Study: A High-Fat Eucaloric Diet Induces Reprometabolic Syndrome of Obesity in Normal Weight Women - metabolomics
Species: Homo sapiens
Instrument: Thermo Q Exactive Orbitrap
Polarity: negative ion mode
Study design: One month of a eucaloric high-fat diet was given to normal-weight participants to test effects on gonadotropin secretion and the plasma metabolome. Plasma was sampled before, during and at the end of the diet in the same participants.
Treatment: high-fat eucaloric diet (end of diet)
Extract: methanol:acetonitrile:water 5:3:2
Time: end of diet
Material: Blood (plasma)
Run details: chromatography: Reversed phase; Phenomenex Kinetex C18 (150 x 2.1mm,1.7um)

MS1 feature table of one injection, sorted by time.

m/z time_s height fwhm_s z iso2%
205.107 117 4.6e4 3 - -
812.542 117 4.2e4 4 - -
102.018 117 4.2e4 9 - -
810.530 117 1.5e5 9 - -
337.206 117 1.5e5 2 - -
307.195 117 1.1e5 3 - -
588.331 117 9.7e4 7 - -
224.121 117 7.3e4 4 - -
843.555 117 4.8e4 5 - -
99.044 117 4.1e4 3 - -
208.105 118 2.1e5 7 1 -
144.922 118 1.9e5 14 - -
199.133 118 1.9e5 5 - -
238.098 118 5.2e4 4 - -
295.086 118 4.8e4 5 - -
779.565 118 3.8e4 3 - -
150.001 118 2.6e5 2 - -
786.530 118 1.2e5 7 - -
419.248 118 1.0e5 11 - -
602.347 118 1.0e5 6 - -
526.315 118 6.7e4 8 - -
856.512 118 6.4e4 6 - -
353.217 118 6.4e4 3 - -
92.727 118 6.4e4 8 - -
528.310 118 5.4e4 7 - -
357.087 118 5.1e4 4 - -
793.582 118 4.1e4 10 - -
297.120 118 4.0e5 6 1 -
836.537 118 2.5e5 8 - -
333.208 118 2.5e5 2 1 -
580.327 118 2.3e5 5 1 -
209.102 118 1.9e5 5 - -
161.035 118 1.2e5 2 - -
811.534 118 7.9e4 8 - -
381.232 118 6.7e4 2 - -
375.258 118 5.9e4 19 - -
284.104 118 5.3e4 3 - -
343.071 118 5.0e4 5 - -
865.580 118 4.5e4 2 - -
253.145 118 4.2e4 2 - -
127.014 118 3.6e4 2 - -
844.607 118 3.5e4 3 - -
255.160 119 6.2e4 6 - -
294.179 119 4.9e4 2 - -
351.221 119 4.5e4 2 - -
101.932 119 4.4e4 8 - -
152.034 119 1.2e5 3 - -
277.145 119 1.1e5 3 - -
504.312 119 8.2e4 5 - -
604.363 119 8.1e4 5 - -
373.242 119 7.8e4 12 - -
433.263 119 7.3e4 16 - -
321.211 119 6.4e4 2 - -
225.113 119 6.1e4 8 - -
638.369 119 6.0e4 13 - -
417.232 119 5.9e4 11 - -
666.400 119 4.3e4 8 - -
141.066 119 3.5e4 6 - -
257.176 119 1.8e5 4 - -
885.551 119 1.6e5 8 1 -
453.286 119 1.5e5 3 - -
504.309 119 1.2e5 4 - -
646.335 119 1.2e5 6 - -
636.262 119 7.5e4 5 - -
590.348 119 7.3e4 6 - -
660.351 119 6.4e4 6 - -
554.303 119 6.0e4 7 - -
871.692 119 5.1e4 6 - -
664.383 119 4.7e4 4 - -
632.319 120 1.8e5 6 1 -
473.283 120 1.4e5 3 1 -
467.302 120 1.0e5 3 - -
116.923 120 7.8e4 8 - -
503.269 120 6.9e4 3 - -
185.082 120 6.5e4 9 - -
200.094 120 5.8e4 2 - -
210.078 120 5.4e4 2 - -
173.046 120 5.0e4 4 - -
371.084 120 5.0e4 4 - -
475.269 120 4.8e4 2 - -
290.198 120 7.1e4 1 - -
419.230 120 4.7e4 6 - -
497.129 120 4.6e4 6 - -
311.014 120 4.4e4 6 - -
199.170 120 1.7e5 7 - -
211.127 120 1.2e5 11 - -
270.208 121 1.7e5 3 - -
343.213 121 1.1e5 4 - -
299.198 121 8.0e4 2 - -
272.187 121 6.2e4 1 - -
528.274 121 5.6e4 3 - -
305.180 121 5.3e4 10 - -
319.195 121 5.2e4 7 - -
304.213 121 4.1e4 1 - -
479.298 121 7.6e4 7 - -
269.176 121 7.1e4 13 - -
431.248 121 5.8e4 10 - -
286.087 121 5.5e4 1 - -
281.140 121 4.3e4 4 - -
197.118 121 4.1e4 5 - -
227.129 121 3.7e4 2 - -
142.019 121 2.1e5 25 - -
257.133 121 4.3e4 5 - -
195.138 122 3.7e4 2 - -
478.295 122 2.8e5 6 - -
209.118 122 2.0e5 10 - -
116.924 122 7.3e4 5 - -
268.192 122 5.5e4 7 - -
524.148 122 5.4e4 7 - -
313.120 122 5.0e4 2 - -
505.106 122 4.7e4 8 - -
599.321 122 4.5e4 4 - -
298.047 122 4.5e4 2 - -
99.044 122 4.4e4 5 - -
168.988 122 4.0e4 4 - -
215.165 122 2.8e5 11 - -
153.091 122 2.5e5 3 - -
297.047 122 2.4e5 3 - -
503.109 122 2.4e5 10 - -
191.107 122 9.2e4 8 - -
894.549 122 7.6e4 16 - -
315.058 122 6.0e4 2 - -
507.158 122 5.7e4 7 - -
300.101 122 5.1e4 7 - -
111.044 122 3.8e4 3 - -
215.051 123 1.7e5 2 - -
371.226 123 6.9e4 10 - -
125.096 123 5.6e4 3 - -
626.347 123 5.0e4 5 - -
134.046 123 4.4e4 4 - -
281.176 123 3.8e4 4 - -
213.149 123 2.0e5 11 - -
291.161 123 7.6e4 6 - -
437.292 123 5.4e4 2 - -
157.061 123 5.3e4 12 - -
851.564 123 4.7e4 6 - -
922.580 123 4.1e4 4 - -
680.415 123 3.9e4 6 - -
345.050 123 3.8e4 4 - -
650.367 123 3.4e4 4 - -
311.118 123 1.4e5 7 - -
504.110 123 1.0e5 8 - -
179.057 123 4.1e4 2 - -
125.054 123 3.6e4 3 - -
191.057 123 3.2e4 2 - -
521.119 124 6.8e4 7 - -
451.307 124 6.2e4 2 - -
262.976 124 5.1e4 8 - -
584.384 124 4.7e4 7 - -
359.119 124 5.7e4 6 - -
908.564 124 5.7e4 15 - -
224.027 125 2.3e5 3 - -
285.066 125 1.9e5 3 - -
225.025 125 1.4e5 2 - -
91.021 125 8.7e4 2 - -
226.181 125 7.7e4 2 - -
538.316 125 4.4e4 5 - -
295.192 125 4.2e4 4 - -
895.552 125 3.8e4 7 - -
286.203 125 1.7e5 3 - -
469.193 125 9.9e4 11 - -
422.258 125 7.1e4 9 - -
299.187 125 6.0e4 5 - -
272.187 125 5.6e4 2 - -
829.572 125 5.1e4 15 - -
197.191 125 4.6e4 5 - -
871.692 125 4.3e4 5 - -
295.228 125 4.0e4 7 - -
431.177 125 1.8e5 3 - -
569.366 125 1.7e5 10 - -
271.192 125 1.4e5 3 - -
420.287 125 1.4e5 7 - -
358.124 125 1.1e5 6 - -
155.107 125 9.3e4 8 - -
567.351 125 8.5e4 8 - -
248.961 125 6.9e4 9 - -
552.332 125 6.1e4 8 - -
277.145 126 1.4e5 4 - -
360.266 126 6.1e4 5 - -
389.238 126 4.9e4 9 - -
256.846 126 4.0e4 3 - -
838.561 126 3.5e4 3 - -
102.955 126 7.4e4 24 - -
164.950 126 7.2e4 2 - -
367.199 126 7.0e4 8 - -
419.152 126 3.8e5 12 1 42
371.139 126 3.6e5 6 1 -
417.268 126 3.4e5 14 - -
566.348 126 2.6e5 9 - -
167.107 126 2.1e5 3 - -
435.279 126 1.1e5 12 1 -
421.263 126 1.1e5 15 - -
239.165 126 1.0e5 5 - -
497.168 126 6.6e4 9 - -
379.198 126 5.4e4 4 - -
467.208 126 5.3e4 4 - -
225.149 126 4.2e4 4 - -
816.577 126 4.0e4 6 - -
468.191 127 3.7e5 10 - -
403.253 127 3.6e5 10 1 18
580.363 127 3.5e5 11 1 -
282.208 127 3.1e5 5 1 -
283.192 127 2.5e5 12 1 -
359.263 127 2.4e5 8 - -
828.569 127 2.2e5 22 - -
357.247 127 1.3e5 12 - -
365.183 127 1.1e5 6 - -
501.111 127 8.1e4 14 - -
353.184 127 7.2e4 8 - -
219.102 127 5.7e4 2 - -
347.226 127 5.7e4 5 - -
91.842 127 5.5e4 17 - -
395.240 127 4.9e4 1 - -
361.242 127 4.7e4 6 - -
359.245 127 4.5e4 5 - -
587.239 127 4.4e4 3 - -
524.279 127 4.2e4 3 - -
168.988 127 4.1e4 3 - -
511.130 127 3.9e4 4 - -
854.586 127 7.6e4 16 - -
411.385 127 6.8e4 7 - -
319.177 127 5.2e4 8 - -
158.975 127 4.5e4 7 - -
193.123 127 3.0e5 3 1 -
792.579 127 1.0e5 19 - -
418.271 127 8.4e4 14 - -
850.560 127 7.1e4 14 - -
470.190 127 4.6e4 5 - -
448.170 128 8.9e4 7 - -
205.123 128 9.7e4 2 - -
371.067 128 6.4e4 2 - -
211.134 129 3.4e5 2 - -
852.577 129 3.2e5 20 1 -
842.585 129 3.0e5 26 - -
309.208 129 2.1e5 5 - -
385.171 129 1.7e5 8 - -
864.577 129 9.8e4 25 - -
213.186 129 9.3e4 5 - -
339.236 129 8.6e4 23 - -
285.186 129 5.9e4 3 - -
72.992 129 5.0e4 3 - -
487.419 129 1.1e5 3 - -
491.144 129 1.0e5 9 - -
93.399 129 8.7e4 14 - -
844.609 129 6.4e4 9 - -
459.203 130 3.7e5 4 1 -
229.181 130 2.7e5 8 - -
285.207 130 2.6e5 3 - -
504.164 130 2.2e5 10 - -
433.152 130 1.8e5 9 1 -
225.110 130 1.3e5 2 - -
463.329 130 1.0e5 3 - -
505.160 130 1.0e5 10 - -
371.244 130 7.3e4 4 - -
391.271 130 5.5e4 7 - -
830.593 130 5.4e4 14 - -
159.938 130 4.7e4 3 - -
843.589 130 7.3e4 13 - -
93.511 130 4.4e4 8 - -
149.054 130 6.6e4 3 - -
297.207 130 6.1e4 5 - -
425.131 131 1.3e5 13 - -
91.020 131 9.4e4 2 - -
726.545 131 4.8e4 4 - -
431.177 131 1.7e5 4 - -
448.167 131 1.1e5 5 - -
481.266 131 1.1e5 9 - -
445.369 131 9.2e4 9 - -
428.874 131 8.5e4 1 - -
253.181 131 1.5e5 3 - -
225.149 131 1.0e5 3 - -
129.045 131 7.6e4 4 - -
327.218 131 6.5e4 9 - -
158.035 131 6.4e4 4 - -
217.073 131 6.4e4 7 - -
126.030 131 5.5e4 3 - -
91.021 132 4.0e5 2 - -
297.047 132 2.3e5 2 - -
359.084 132 1.6e5 2 - -
818.593 132 7.7e4 11 - -
241.075 132 5.4e4 3 - -
804.577 132 5.2e4 16 - -
450.297 132 5.0e4 2 - -
354.266 132 1.4e5 2 - -
531.249 132 1.1e5 22 - -
93.399 132 8.1e4 15 - -
724.530 132 4.6e4 6 - -
340.249 133 9.7e4 2 - -
253.121 133 7.5e4 3 - -
790.539 133 5.7e4 9 - -
865.581 133 5.3e4 12 - -
257.176 133 3.5e5 2 - -
315.254 133 1.3e5 3 - -
241.181 133 2.7e5 8 - -
487.274 133 1.2e5 2 - -
459.274 133 9.1e4 3 - -
116.924 133 6.8e4 5 - -
223.028 133 6.1e4 1 - -
345.283 133 5.2e4 5 - -
203.057 133 4.9e4 1 - -
299.223 134 9.8e4 3 - -
794.572 134 1.2e5 20 1 -
453.324 134 7.7e4 3 - -
116.932 134 7.6e4 4 - -
426.188 135 3.6e5 15 - -
467.233 135 3.1e5 25 - -
449.295 135 2.2e5 6 1 -
413.166 135 2.0e5 13 - -
501.435 135 1.9e5 2 - -
477.344 135 1.8e5 2 - -
353.209 135 1.6e5 13 - -
239.126 135 1.5e5 2 - -
579.412 135 1.0e5 1 - -
421.300 135 1.0e5 20 - -
221.154 135 9.5e4 4 - -
343.171 135 8.6e4 13 - -
653.359 135 8.2e4 11 - -
293.213 135 8.0e4 4 - -
844.608 135 6.0e4 6 - -
405.305 135 3.8e5 11 1 -
295.228 135 2.1e5 3 - -
255.197 135 1.8e5 11 - -
427.182 135 1.3e5 14 - -
339.327 135 8.6e4 7 - -
269.249 135 5.1e4 5 - -
528.255 135 4.9e4 3 - -
271.228 135 3.8e5 4 - -
228.089 135 1.4e5 7 - -
251.105 135 1.4e5 3 - -
230.105 135 1.3e5 4 - -
253.121 135 1.0e5 3 - -
231.100 135 9.3e4 3 - -
237.150 135 9.1e4 2 - -
257.116 135 9.1e4 5 - -
163.098 135 8.9e4 2 - -
174.086 135 8.5e4 4 - -
264.101 135 8.0e4 7 - -
195.067 135 7.1e4 2 - -
94.028 135 6.2e4 5 - -
189.089 135 6.0e4 4 - -
343.192 136 1.3e5 2 - -
141.066 136 8.6e4 27 - -
160.087 136 8.6e4 7 - -
132.038 136 8.3e4 4 - -
199.081 136 6.9e4 3 - -
178.072 136 6.6e4 2 - -
124.058 136 5.5e4 3 - -
439.256 136 5.6e4 7 - -
243.197 136 2.8e5 8 - -
343.268 136 1.1e5 8 - -
267.197 136 7.2e4 8 - -
726.546 136 6.9e4 4 - -
790.539 136 6.0e4 1 - -
865.579 136 4.7e4 4 - -
272.232 137 7.5e4 3 - -
581.365 137 5.7e4 4 - -
611.405 137 1.8e5 10 1 -
367.225 137 1.1e5 9 - -
94.979 137 6.3e4 4 - -
795.575 137 5.8e4 2 - -
307.202 137 5.0e4 4 - -
85.028 137 4.6e4 2 - -
356.281 137 3.8e5 3 1 -
342.265 137 2.4e5 2 - -
431.319 137 1.2e5 4 - -
521.388 137 1.1e5 15 - -
368.218 137 9.5e4 11 - -
129.975 137 9.1e4 36 - -
467.252 137 8.9e4 28 - -
149.008 138 2.4e5 2 - -
390.277 138 1.1e5 20 - -
116.924 138 9.2e4 2 - -
313.239 139 3.5e5 3 1 -
341.174 139 2.4e5 10 - -
433.103 139 1.2e5 2 - -
375.274 139 6.5e4 3 - -
325.239 139 6.3e4 3 - -
677.450 139 5.9e4 3 - -
528.256 139 5.7e4 2 - -
207.088 139 5.4e4 2 - -
545.265 139 1.2e5 27 - -
409.262 139 1.1e5 28 - -
392.284 139 7.0e4 3 - -
527.201 139 6.1e4 3 - -
417.305 139 5.1e4 3 - -
521.259 139 1.7e5 23 - -
404.292 139 1.6e5 17 - -
389.258 139 1.3e5 12 - -
587.239 139 1.1e5 8 - -
549.290 139 9.7e4 15 - -
795.575 140 6.6e4 3 - -
818.592 140 6.1e4 8 - -
142.040 140 3.0e5 2 - -
94.040 140 3.0e5 2 - -
164.082 140 2.6e5 2 - -
224.094 140 2.6e5 2 - -
187.098 140 2.3e5 2 - -
192.077 140 1.3e5 3 - -
131.060 140 1.3e5 5 - -
137.082 140 1.0e5 7 - -
